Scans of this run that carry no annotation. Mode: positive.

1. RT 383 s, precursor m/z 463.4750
103.994 (1.00)
248.177 (0.98)
421.134 (0.96)
183.029 (0.93)
338.157 (0.93)
290.178 (0.91)
187.108 (0.88)
298.154 (0.88)
325.081 (0.86)
203.181 (0.80)

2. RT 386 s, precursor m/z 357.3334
271.129 (1.00)
230.129 (0.61)
355.238 (0.42)
272.133 (0.30)
189.088 (0.28)
355.191 (0.26)
220.933 (0.25)
121.072 (0.23)
97.064 (0.23)
349.884 (0.23)

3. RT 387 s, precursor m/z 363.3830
361.234 (1.00)
192.046 (0.40)
158.090 (0.39)
177.095 (0.37)
361.057 (0.36)
158.964 (0.31)
261.934 (0.29)
325.180 (0.27)
159.979 (0.27)
336.243 (0.26)

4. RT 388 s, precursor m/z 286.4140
207.176 (1.00)
218.087 (0.75)
256.992 (0.73)
142.166 (0.71)
208.181 (0.71)
269.312 (0.66)
220.935 (0.65)
171.081 (0.63)
208.139 (0.62)
253.212 (0.62)

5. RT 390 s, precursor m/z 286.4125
268.297 (1.00)
189.164 (0.82)
207.174 (0.82)
144.103 (0.74)
243.224 (0.46)
225.177 (0.43)
183.160 (0.42)
118.078 (0.41)
183.012 (0.40)
203.093 (0.40)

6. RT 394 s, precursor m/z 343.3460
341.205 (1.00)
341.164 (0.78)
167.077 (0.38)
179.181 (0.35)
155.111 (0.33)
276.873 (0.32)
145.145 (0.30)
253.193 (0.30)
163.147 (0.28)
159.113 (0.27)

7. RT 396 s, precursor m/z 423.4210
309.202 (1.00)
281.169 (0.74)
308.197 (0.68)
280.164 (0.60)
279.155 (0.59)
307.186 (0.55)
279.192 (0.41)
421.273 (0.36)
184.978 (0.28)
234.827 (0.27)

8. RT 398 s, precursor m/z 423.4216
423.428 (1.00)
279.159 (0.33)
281.170 (0.31)
308.194 (0.26)
309.205 (0.22)
280.165 (0.21)
307.191 (0.20)
288.923 (0.17)
421.204 (0.14)
421.220 (0.14)

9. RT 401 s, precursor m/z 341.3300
339.191 (1.00)
279.200 (0.20)
275.196 (0.19)
257.188 (0.19)
153.095 (0.15)
95.088 (0.13)
145.098 (0.13)
131.085 (0.12)
321.247 (0.12)
249.170 (0.11)

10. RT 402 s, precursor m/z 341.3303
339.190 (1.00)
293.208 (0.17)
247.175 (0.14)
278.952 (0.12)
137.101 (0.12)
287.237 (0.12)
292.201 (0.12)
193.125 (0.12)
157.091 (0.11)
175.023 (0.11)

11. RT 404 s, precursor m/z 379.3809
291.155 (1.00)
292.161 (0.52)
191.104 (0.48)
377.227 (0.37)
194.122 (0.35)
110.034 (0.34)
363.256 (0.20)
363.313 (0.18)
208.147 (0.17)
181.993 (0.16)

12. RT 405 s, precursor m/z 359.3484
313.176 (1.00)
314.182 (0.25)
301.176 (0.13)
312.166 (0.12)
279.194 (0.11)
341.206 (0.10)
357.205 (0.09)
246.120 (0.09)
232.142 (0.09)
342.216 (0.09)

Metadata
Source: Cyanobacteria
Acquired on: maXis
Preparation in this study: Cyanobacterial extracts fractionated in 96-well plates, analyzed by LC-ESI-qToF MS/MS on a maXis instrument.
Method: LC-ESI-qToF MS/MS, maXis
Dataset: Cyanobacteria
